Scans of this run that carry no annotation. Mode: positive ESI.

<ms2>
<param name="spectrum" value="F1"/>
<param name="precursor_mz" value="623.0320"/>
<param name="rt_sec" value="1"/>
<peak_mz>331.941 351.946 353.945 393.960 413.968 415.964 455.981 457.975 475.988 477.983 540.003 541.006 558.014 623.033</peak_mz>
<rel>66 42 37 162 101 110 126 49 151 321 793 84 281 1000</rel>
</ms2>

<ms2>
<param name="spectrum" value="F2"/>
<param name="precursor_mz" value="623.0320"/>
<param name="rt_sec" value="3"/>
<peak_mz>289.924 331.938 351.947 393.960 413.969 415.964 455.981 457.977 475.988 477.983 540.003 541.003 558.013 623.032</peak_mz>
<rel>47 97 69 199 127 141 146 60 192 378 899 100 314 1000</rel>
</ms2>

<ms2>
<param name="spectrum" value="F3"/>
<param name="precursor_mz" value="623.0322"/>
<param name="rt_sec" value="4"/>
<peak_mz>289.926 331.940 351.947 393.961 413.969 415.964 455.981 457.976 475.988 477.984 540.003 541.008 558.014 623.031</peak_mz>
<rel>58 87 58 191 121 113 145 50 208 363 903 104 310 1000</rel>
</ms2>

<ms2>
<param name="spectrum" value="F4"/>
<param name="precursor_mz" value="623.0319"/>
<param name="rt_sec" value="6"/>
<peak_mz>289.925 331.940 351.948 393.961 413.967 415.966 455.981 457.980 475.988 477.985 540.003 541.005 558.015 623.033</peak_mz>
<rel>49 94 68 176 116 126 155 46 195 335 930 85 313 1000</rel>
</ms2>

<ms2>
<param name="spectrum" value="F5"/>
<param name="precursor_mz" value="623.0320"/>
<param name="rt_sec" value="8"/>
<peak_mz>331.940 351.946 353.943 393.961 413.968 415.963 455.980 457.976 475.988 477.983 540.002 541.005 558.014 623.032</peak_mz>
<rel>72 67 43 163 95 99 136 44 199 299 873 88 319 1000</rel>
</ms2>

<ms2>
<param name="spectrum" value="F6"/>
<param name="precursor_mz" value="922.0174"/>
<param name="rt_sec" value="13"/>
<peak_mz>186.966 191.049 202.942 207.025 260.909 268.979 269.980 284.955 350.989 355.070 371.047 432.997 448.973 515.003</peak_mz>
<rel>157 173 111 127 75 1000 67 256 114 187 68 348 72 198</rel>
</ms2>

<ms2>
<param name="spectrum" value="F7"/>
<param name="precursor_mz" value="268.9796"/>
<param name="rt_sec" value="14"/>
<peak_mz>95.015 104.949 110.030 111.031 122.033 125.033 141.030 153.032 156.043 176.054 186.967 195.049 211.084 212.078</peak_mz>
<rel>27 1000 119 25 25 68 36 209 33 29 77 175 62 37</rel>
</ms2>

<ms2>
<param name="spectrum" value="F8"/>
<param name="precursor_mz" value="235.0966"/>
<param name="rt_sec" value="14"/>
<peak_mz>70.013 82.004 83.012 92.999 110.029 111.033 121.000 149.037 154.040 162.070 166.030 207.099 217.084 235.097</peak_mz>
<rel>41 77 51 48 1000 52 41 33 57 136 42 88 86 572</rel>
</ms2>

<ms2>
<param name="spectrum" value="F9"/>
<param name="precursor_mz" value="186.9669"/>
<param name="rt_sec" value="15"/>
<peak_mz>80.996 84.033 84.993 99.011 102.963 104.949 108.998 112.040 112.993 114.002 119.980 120.977 169.065</peak_mz>
<rel>79 211 268 42 67 1000 99 41 99 169 69 52 183</rel>
</ms2>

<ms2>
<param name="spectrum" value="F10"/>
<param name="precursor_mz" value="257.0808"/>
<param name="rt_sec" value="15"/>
<peak_mz>83.997 84.033 98.016 98.932 125.033 129.064 130.049 155.048 176.036 181.068 195.085 196.089 199.081 257.080</peak_mz>
<rel>209 299 193 147 152 250 150 551 536 195 210 231 396 1000</rel>
</ms2>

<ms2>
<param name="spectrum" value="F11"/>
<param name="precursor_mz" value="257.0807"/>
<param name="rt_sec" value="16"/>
<peak_mz>83.996 84.033 98.015 98.931 125.033 129.064 130.047 155.049 176.036 181.068 196.088 199.081 214.103 257.081</peak_mz>
<rel>240 468 229 324 285 313 211 700 721 246 161 425 178 1000</rel>
</ms2>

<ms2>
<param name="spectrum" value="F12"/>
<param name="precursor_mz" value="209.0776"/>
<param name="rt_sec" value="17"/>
<peak_mz>80.996 82.004 83.012 92.999 95.015 109.033 110.029 111.032 122.032 136.050 148.052 166.030 181.079 209.077</peak_mz>
<rel>137 205 81 51 127 53 1000 58 56 334 45 92 125 141</rel>
</ms2>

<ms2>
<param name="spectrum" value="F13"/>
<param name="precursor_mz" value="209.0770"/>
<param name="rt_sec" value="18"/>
<peak_mz>80.996 82.004 83.011 86.049 92.999 95.014 110.029 125.032 132.064 136.050 166.031 181.077 192.049 209.077</peak_mz>
<rel>148 208 95 490 117 99 1000 258 299 354 62 105 73 121</rel>
</ms2>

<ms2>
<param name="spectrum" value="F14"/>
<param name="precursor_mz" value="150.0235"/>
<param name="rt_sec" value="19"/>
<peak_mz>60.957 80.997 91.979 94.019 95.017 102.013 105.997 108.013 109.008 109.995 132.993 133.014 134.018 150.022</peak_mz>
<rel>74 25 143 27 38 29 76 48 83 38 30 1000 81 34</rel>
</ms2>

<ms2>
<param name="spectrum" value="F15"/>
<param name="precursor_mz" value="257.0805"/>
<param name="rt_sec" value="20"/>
<peak_mz>84.033 95.015 98.016 98.932 110.029 116.946 125.032 126.028 129.065 150.934 155.048 181.068 199.082 257.081</peak_mz>
<rel>1000 198 326 307 424 303 253 358 227 227 462 241 307 827</rel>
</ms2>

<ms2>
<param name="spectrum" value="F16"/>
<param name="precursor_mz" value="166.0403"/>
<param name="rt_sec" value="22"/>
<peak_mz>78.979 80.996 93.994 106.981 109.993 121.011 124.011 128.007 134.994 142.026 148.028 149.011 150.015 166.041</peak_mz>
<rel>44 28 67 97 93 44 527 45 45 59 28 1000 54 493</rel>
</ms2>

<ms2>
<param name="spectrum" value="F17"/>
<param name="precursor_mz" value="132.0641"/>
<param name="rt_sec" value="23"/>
<peak_mz>73.013 80.000 80.995 82.004 83.012 84.034 86.049 87.052 93.000 95.014 107.017 110.030 122.033</peak_mz>
<rel>63 46 65 136 58 151 1000 48 98 48 62 331 104</rel>
</ms2>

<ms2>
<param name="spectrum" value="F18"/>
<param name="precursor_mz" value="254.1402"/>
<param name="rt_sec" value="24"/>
<peak_mz>70.013 97.031 98.015 122.057 125.032 166.102 167.086 168.089 194.101 195.085 196.089 220.084 237.111 254.141</peak_mz>
<rel>40 28 132 43 265 54 506 41 216 1000 101 27 25 140</rel>
</ms2>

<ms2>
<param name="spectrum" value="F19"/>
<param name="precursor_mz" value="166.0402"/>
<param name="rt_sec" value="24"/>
<peak_mz>93.994 106.983 109.993 121.011 124.011 128.007 134.992 142.026 148.005 148.026 149.011 150.014 153.006 166.041</peak_mz>
<rel>83 49 263 41 271 122 89 39 59 27 1000 76 74 395</rel>
</ms2>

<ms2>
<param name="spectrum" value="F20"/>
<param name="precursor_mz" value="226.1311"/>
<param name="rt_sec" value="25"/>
<peak_mz>70.013 84.033 99.047 112.034 125.032 127.048 138.091 153.032 154.040 181.104 183.121 209.103 210.106 211.118</peak_mz>
<rel>130 176 75 101 1000 109 77 88 582 193 81 948 85 124</rel>
</ms2>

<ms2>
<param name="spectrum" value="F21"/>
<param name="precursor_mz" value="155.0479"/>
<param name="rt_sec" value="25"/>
<peak_mz>67.998 70.014 72.886 82.017 84.992 90.901 97.031 98.015 99.048 112.993 127.048 150.935 153.029 155.048</peak_mz>
<rel>34 543 67 483 126 76 89 69 135 34 409 60 48 1000</rel>
</ms2>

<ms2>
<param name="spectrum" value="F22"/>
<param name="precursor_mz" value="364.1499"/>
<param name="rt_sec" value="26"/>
<peak_mz>70.013 110.029 156.043 164.075 166.030 176.052 181.068 209.067 212.102 221.079 230.115 235.096 281.132 364.151</peak_mz>
<rel>259 958 1000 159 120 168 742 205 159 399 412 451 207 293</rel>
</ms2>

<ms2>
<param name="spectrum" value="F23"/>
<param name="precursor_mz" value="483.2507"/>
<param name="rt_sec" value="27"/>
<peak_mz>83.996 84.033 129.027 129.064 130.067 195.049 212.078 235.096 240.076 240.112 244.144 351.154 386.193 483.251</peak_mz>
<rel>46 136 101 1000 72 43 51 157 56 279 88 72 41 198</rel>
</ms2>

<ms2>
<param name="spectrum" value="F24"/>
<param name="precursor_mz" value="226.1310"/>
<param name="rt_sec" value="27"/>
<peak_mz>70.014 84.033 99.047 112.034 125.032 127.048 138.092 138.996 154.040 181.068 181.104 209.103 210.106 211.118</peak_mz>
<rel>182 197 71 114 1000 125 86 105 610 144 187 912 84 96</rel>
</ms2>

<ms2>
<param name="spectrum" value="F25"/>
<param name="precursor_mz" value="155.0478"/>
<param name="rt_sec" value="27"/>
<peak_mz>70.013 72.885 82.017 84.991 90.901 95.015 99.047 108.025 123.017 124.024 127.048 132.921 150.934 155.048</peak_mz>
<rel>620 166 395 114 109 110 106 75 89 145 366 99 114 1000</rel>
</ms2>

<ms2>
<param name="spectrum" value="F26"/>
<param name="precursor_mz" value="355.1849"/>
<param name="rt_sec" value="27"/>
<peak_mz>70.014 83.996 84.033 116.030 129.064 130.048 130.066 139.050 147.078 183.084 195.085 222.099 240.112 355.186</peak_mz>
<rel>33 47 224 222 1000 38 64 39 47 82 67 54 240 40</rel>
</ms2>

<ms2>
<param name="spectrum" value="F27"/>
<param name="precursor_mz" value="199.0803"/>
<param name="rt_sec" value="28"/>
<peak_mz>70.013 90.900 97.032 98.931 116.945 125.032 132.921 134.959 150.935 152.973 153.068 154.070 181.068 199.079</peak_mz>
<rel>659 78 164 505 288 227 182 184 270 90 1000 77 170 84</rel>
</ms2>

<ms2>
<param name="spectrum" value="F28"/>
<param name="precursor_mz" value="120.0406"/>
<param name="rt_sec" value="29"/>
<peak_mz>76.988 77.993 91.007 92.009 93.022 95.004 96.006 102.002 103.010 104.013 105.002 117.017 118.024 120.040</peak_mz>
<rel>212 47 609 66 58 123 48 114 1000 187 236 47 148 167</rel>
</ms2>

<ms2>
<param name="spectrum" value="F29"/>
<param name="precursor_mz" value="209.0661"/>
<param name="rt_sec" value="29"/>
<peak_mz>91.008 92.004 94.020 98.963 104.006 117.017 118.025 120.004 128.011 132.007 136.039 146.025 147.028 174.024</peak_mz>
<rel>117 71 196 43 45 57 599 470 66 272 167 1000 87 176</rel>
</ms2>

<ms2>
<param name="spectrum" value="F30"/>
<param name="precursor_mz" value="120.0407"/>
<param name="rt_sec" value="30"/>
<peak_mz>64.985 76.988 80.984 91.008 92.010 93.010 95.004 102.003 103.011 104.013 105.001 106.005 118.024 120.041</peak_mz>
<rel>48 101 55 386 34 32 120 180 1000 91 306 29 130 187</rel>
</ms2>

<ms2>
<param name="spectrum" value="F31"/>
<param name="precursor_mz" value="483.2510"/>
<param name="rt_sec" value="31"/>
<peak_mz>84.033 116.030 120.041 129.028 129.064 130.068 166.054 235.096 240.075 240.112 244.144 254.138 351.154 483.251</peak_mz>
<rel>160 68 118 99 1000 93 101 190 77 340 96 63 91 208</rel>
</ms2>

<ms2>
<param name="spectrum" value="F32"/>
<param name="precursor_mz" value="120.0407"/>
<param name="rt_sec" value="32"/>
<peak_mz>76.987 80.985 91.007 92.012 93.023 95.003 102.002 103.010 104.015 105.001 118.023 120.040</peak_mz>
<rel>170 32 542 36 30 182 116 1000 160 215 143 112</rel>
</ms2>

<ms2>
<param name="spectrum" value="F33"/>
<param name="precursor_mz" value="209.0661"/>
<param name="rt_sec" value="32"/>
<peak_mz>91.008 92.004 94.019 104.007 117.016 118.025 120.004 128.011 132.007 136.039 146.025 147.028 150.020 174.024</peak_mz>
<rel>141 72 177 44 59 597 476 55 292 163 1000 84 44 181</rel>
</ms2>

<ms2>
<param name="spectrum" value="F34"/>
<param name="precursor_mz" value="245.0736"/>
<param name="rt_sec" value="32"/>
<peak_mz>70.014 83.996 103.011 120.041 121.044 125.032 126.036 153.068 159.026 166.055 181.068 182.071</peak_mz>
<rel>33 26 48 553 59 371 22 96 21 74 1000 74</rel>
</ms2>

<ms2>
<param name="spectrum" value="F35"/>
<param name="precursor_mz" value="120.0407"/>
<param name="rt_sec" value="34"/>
<peak_mz>76.989 91.008 92.012 93.023 95.004 102.002 103.011 104.014 105.001 118.025 120.042</peak_mz>
<rel>162 409 57 31 175 84 1000 112 212 109 145</rel>
</ms2>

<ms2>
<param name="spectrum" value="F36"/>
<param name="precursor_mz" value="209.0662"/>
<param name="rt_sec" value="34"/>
<peak_mz>91.008 92.004 94.019 117.017 118.025 119.029 120.005 128.010 132.007 136.039 146.025 147.029 150.021 174.024</peak_mz>
<rel>115 74 182 73 542 39 448 67 255 158 1000 75 40 185</rel>
</ms2>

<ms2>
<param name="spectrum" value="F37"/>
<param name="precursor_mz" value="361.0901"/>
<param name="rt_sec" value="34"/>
<peak_mz>84.033 96.983 97.987 110.028 120.041 136.025 137.026 150.043 166.055 181.067 199.081 250.072 253.005 317.011</peak_mz>
<rel>38 515 41 46 122 1000 67 63 66 81 51 53 40 47</rel>
</ms2>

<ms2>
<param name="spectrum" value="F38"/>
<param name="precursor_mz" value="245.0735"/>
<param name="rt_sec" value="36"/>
<peak_mz>70.013 83.997 84.033 103.010 120.041 121.044 125.032 126.035 153.068 166.055 181.068 182.071</peak_mz>
<rel>32 28 22 25 224 23 297 21 71 26 1000 78</rel>
</ms2>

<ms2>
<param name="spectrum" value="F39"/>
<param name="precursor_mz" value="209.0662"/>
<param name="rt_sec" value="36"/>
<peak_mz>91.008 92.004 94.019 117.016 118.025 119.028 120.004 128.011 132.007 136.039 146.025 147.029 150.021 174.024</peak_mz>
<rel>124 69 171 42 568 45 465 65 265 152 1000 73 51 180</rel>
</ms2>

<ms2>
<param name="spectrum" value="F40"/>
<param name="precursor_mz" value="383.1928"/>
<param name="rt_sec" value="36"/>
<peak_mz>70.014 110.029 112.045 115.045 116.030 181.067 209.067 226.095 240.123 251.093 255.125 268.121 286.134 383.193</peak_mz>
<rel>130 74 212 146 583 191 313 72 300 144 99 444 289 1000</rel>
</ms2>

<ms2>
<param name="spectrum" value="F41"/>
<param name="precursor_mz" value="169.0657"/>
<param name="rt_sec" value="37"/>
<peak_mz>70.013 71.993 92.012 96.036 98.015 103.011 104.014 108.997 120.040 121.044 123.053 141.067 154.040 169.065</peak_mz>
<rel>1000 193 75 249 448 213 509 101 185 683 60 156 101 812</rel>
</ms2>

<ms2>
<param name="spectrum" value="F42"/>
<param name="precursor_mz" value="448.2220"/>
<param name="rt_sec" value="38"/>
<peak_mz>116.030 150.057 170.050 188.063 198.085 216.098 221.104 223.120 234.110 249.103 269.130 279.116 297.129 364.175</peak_mz>
<rel>198 162 358 192 227 1000 489 168 221 362 552 156 156 248</rel>
</ms2>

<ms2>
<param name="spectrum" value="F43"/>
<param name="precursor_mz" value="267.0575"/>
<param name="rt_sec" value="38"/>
<peak_mz>70.013 84.032 86.049 98.932 107.007 110.029 116.029 120.041 122.033 129.064 136.038 156.043 178.068 206.066</peak_mz>
<rel>120 170 137 295 239 1000 138 136 104 88 176 113 136 103</rel>
</ms2>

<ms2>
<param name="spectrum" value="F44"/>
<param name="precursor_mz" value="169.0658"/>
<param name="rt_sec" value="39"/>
<peak_mz>70.013 71.993 84.033 96.035 98.015 103.011 104.013 108.997 121.043 141.068 152.037 154.040 167.050 169.066</peak_mz>
<rel>1000 271 85 220 531 70 164 107 136 131 86 126 69 790</rel>
</ms2>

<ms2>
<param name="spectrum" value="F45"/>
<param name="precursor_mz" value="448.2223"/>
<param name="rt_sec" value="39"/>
<peak_mz>116.030 150.057 170.050 188.063 198.086 216.098 221.104 234.111 249.102 265.098 269.130 287.142 297.130 364.176</peak_mz>
<rel>184 177 327 163 250 1000 501 241 333 164 487 156 136 274</rel>
</ms2>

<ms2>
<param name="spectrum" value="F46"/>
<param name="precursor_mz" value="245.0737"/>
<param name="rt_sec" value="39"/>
<peak_mz>70.013 83.997 84.033 105.027 110.029 116.029 120.041 125.032 129.064 153.068 169.066 181.068 182.071 207.088</peak_mz>
<rel>42 29 57 20 101 28 27 322 28 85 25 1000 69 26</rel>
</ms2>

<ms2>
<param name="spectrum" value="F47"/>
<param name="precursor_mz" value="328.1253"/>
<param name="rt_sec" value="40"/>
<peak_mz>84.033 98.931 110.029 116.945 120.041 132.042 134.959 167.086 195.085 238.096 246.091 264.104 292.100 303.070</peak_mz>
<rel>173 400 246 242 476 397 219 206 1000 181 262 573 441 226</rel>
</ms2>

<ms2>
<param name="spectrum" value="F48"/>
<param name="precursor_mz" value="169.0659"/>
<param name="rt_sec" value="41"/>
<peak_mz>70.013 71.993 96.034 98.016 99.019 103.013 108.026 109.033 121.038 123.053 134.021 141.066 151.053 169.066</peak_mz>
<rel>1000 202 122 311 60 69 95 109 87 85 94 118 120 765</rel>
</ms2>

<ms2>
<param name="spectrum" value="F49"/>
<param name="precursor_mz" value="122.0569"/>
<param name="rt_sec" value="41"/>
<peak_mz>76.988 79.005 80.008 80.985 95.004 103.010 104.015 105.002 105.027 106.004 106.030</peak_mz>
<rel>153 430 50 46 125 702 101 255 1000 28 133</rel>
</ms2>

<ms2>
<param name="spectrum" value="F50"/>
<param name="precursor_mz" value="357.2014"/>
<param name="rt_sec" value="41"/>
<peak_mz>84.032 84.992 86.049 113.066 129.064 130.048 141.066 142.071 147.078 169.066 211.082 275.073 293.085 357.201</peak_mz>
<rel>272 93 81 145 319 238 1000 82 178 222 592 82 94 192</rel>
</ms2>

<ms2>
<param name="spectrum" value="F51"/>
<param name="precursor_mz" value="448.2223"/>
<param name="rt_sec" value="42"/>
<peak_mz>116.030 170.050 188.063 198.085 216.098 221.104 234.111 249.101 251.118 265.098 269.130 279.115 287.142 364.176</peak_mz>
<rel>235 329 312 264 1000 647 157 397 204 194 586 141 218 253</rel>
</ms2>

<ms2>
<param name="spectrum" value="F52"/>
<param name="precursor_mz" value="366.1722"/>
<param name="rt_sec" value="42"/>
<peak_mz>98.931 105.027 106.030 110.030 122.020 122.056 125.033 169.065 181.068 182.070 201.097 245.075 281.132 303.099</peak_mz>
<rel>22 580 55 69 25 227 29 64 1000 107 42 84 52 25</rel>
</ms2>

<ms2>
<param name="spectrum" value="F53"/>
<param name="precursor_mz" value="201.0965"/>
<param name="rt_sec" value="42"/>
<peak_mz>79.005 86.049 98.931 103.011 105.027 106.030 116.946 122.057 126.052 128.067 134.959 152.972</peak_mz>
<rel>42 127 112 72 1000 126 61 86 22 27 34 23</rel>
</ms2>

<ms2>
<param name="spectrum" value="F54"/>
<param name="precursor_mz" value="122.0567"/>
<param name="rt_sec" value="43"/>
<peak_mz>76.989 79.005 80.008 80.984 95.004 103.010 104.015 105.001 105.026 106.006 106.030</peak_mz>
<rel>133 469 52 72 130 694 89 246 1000 23 96</rel>
</ms2>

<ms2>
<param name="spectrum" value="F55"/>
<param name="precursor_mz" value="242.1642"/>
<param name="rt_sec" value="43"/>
<peak_mz>84.033 86.049 105.027 112.034 112.993 113.066 122.057 125.031 141.066 152.109 170.074 181.068 197.138 225.136</peak_mz>
<rel>378 229 700 239 210 515 181 201 1000 395 173 550 499 928</rel>
</ms2>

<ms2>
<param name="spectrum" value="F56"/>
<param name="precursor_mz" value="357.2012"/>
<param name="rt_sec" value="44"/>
<peak_mz>84.033 113.066 129.064 130.048 141.066 142.068 147.078 169.066 211.082 275.073 293.085 303.048 317.086 357.202</peak_mz>
<rel>272 135 341 279 1000 92 185 241 609 169 181 98 144 243</rel>
</ms2>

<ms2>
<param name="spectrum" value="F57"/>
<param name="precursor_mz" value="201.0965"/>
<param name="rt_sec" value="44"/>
<peak_mz>79.005 84.992 86.049 98.931 103.011 105.027 106.030 116.945 122.057 126.053 128.069 134.960 153.069</peak_mz>
<rel>33 21 154 76 65 1000 104 55 88 23 27 33 25</rel>
</ms2>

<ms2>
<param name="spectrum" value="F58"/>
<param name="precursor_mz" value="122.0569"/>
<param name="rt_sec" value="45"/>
<peak_mz>76.989 79.005 80.008 80.985 95.005 103.010 104.015 105.002 105.027 106.030</peak_mz>
<rel>142 396 24 43 102 795 65 255 1000 152</rel>
</ms2>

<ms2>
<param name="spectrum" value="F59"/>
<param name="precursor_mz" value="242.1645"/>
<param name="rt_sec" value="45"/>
<peak_mz>84.033 84.992 86.049 105.027 112.034 112.993 113.066 114.002 122.057 141.066 152.109 170.074 197.137 225.135</peak_mz>
<rel>367 162 218 464 269 161 559 139 135 1000 536 155 514 815</rel>
</ms2>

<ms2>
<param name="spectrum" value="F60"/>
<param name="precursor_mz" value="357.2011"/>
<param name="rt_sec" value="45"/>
<peak_mz>84.033 113.066 129.063 130.048 141.066 147.078 169.066 211.082 275.071 293.086 303.048 305.087 317.089 357.201</peak_mz>
<rel>300 149 296 285 1000 182 226 585 208 163 98 87 129 275</rel>
</ms2>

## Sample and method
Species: Photobacterium galatheae
Mass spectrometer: impact HD
This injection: setting: growth temperature 28 C; strain: DSM 100496; extract: methanol; medium: DSMZ medium 535
Title: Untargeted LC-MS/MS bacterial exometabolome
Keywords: Natural products
